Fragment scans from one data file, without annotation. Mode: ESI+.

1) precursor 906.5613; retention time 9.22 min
mz | norm. int. [%]
94.9739 | 19
98.0739 | 18
146.9817 | 22
161.0374 | 19
211.1302 | 23
218.8098 | 23
218.8508 | 19
380.7795 | 21
625.5151 | 31
749.4998 | 40
808.5734 | 100

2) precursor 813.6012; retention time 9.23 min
mz | norm. int. [%]
74.0695 | 7
159.1967 | 7
184.0726 | 100
185.0767 | 31
186.0786 | 26
207.9975 | 87
613.8749 | 8
758.2780 | 9

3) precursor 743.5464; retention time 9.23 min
mz | norm. int. [%]
71.0248 | 18
94.0304 | 16
173.1057 | 21
184.0725 | 20
212.9422 | 22
373.1307 | 22
602.5212 | 100

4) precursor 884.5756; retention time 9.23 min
mz | norm. int. [%]
184.0728 | 100
607.5547 | 5
786.5980 | 20

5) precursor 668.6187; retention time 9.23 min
mz | norm. int. [%]
114.8590 | 25
115.9920 | 29
195.0446 | 26
283.2622 | 86
311.2928 | 100
668.6110 | 99

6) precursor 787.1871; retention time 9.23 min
mz | norm. int. [%]
184.0729 | 100
185.0764 | 13

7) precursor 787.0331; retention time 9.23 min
mz | norm. int. [%]
184.0728 | 100
185.0762 | 7

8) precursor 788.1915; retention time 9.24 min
mz | norm. int. [%]
184.0728 | 100
185.0764 | 25
186.0771 | 9

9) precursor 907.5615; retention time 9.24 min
mz | norm. int. [%]
70.1041 | 35
77.9466 | 35
750.5004 | 66
809.5843 | 100

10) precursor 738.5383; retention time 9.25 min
mz | norm. int. [%]
56.5191 | 14
57.2207 | 13
107.0474 | 17
165.3658 | 16
249.3631 | 18
361.2726 | 100
378.2751 | 50

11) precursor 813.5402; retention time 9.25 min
mz | norm. int. [%]
120.9659 | 11
156.0195 | 7
175.9143 | 8
184.0730 | 92
185.0760 | 28
186.0791 | 10
207.9975 | 100
209.0008 | 10
428.7100 | 8
606.5556 | 12

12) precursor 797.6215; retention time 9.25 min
mz | norm. int. [%]
86.0962 | 6
146.9810 | 8
184.0728 | 100
185.0762 | 7
625.5158 | 8
749.5034 | 5
786.6013 | 5

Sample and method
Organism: Homo sapiens
Mass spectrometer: Thermo Q Exactive Orbitrap
Strain: CWR22res
Genotype: THEM6 overexpression
Material: prostate cancer cells
Extract: butanol-methanol 1:1
Sample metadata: chromatography: Reversed phase; Acquity CSH C18 (100 x 2.1mm, 1.7um); condition: CWR22res_T6_OE
Project: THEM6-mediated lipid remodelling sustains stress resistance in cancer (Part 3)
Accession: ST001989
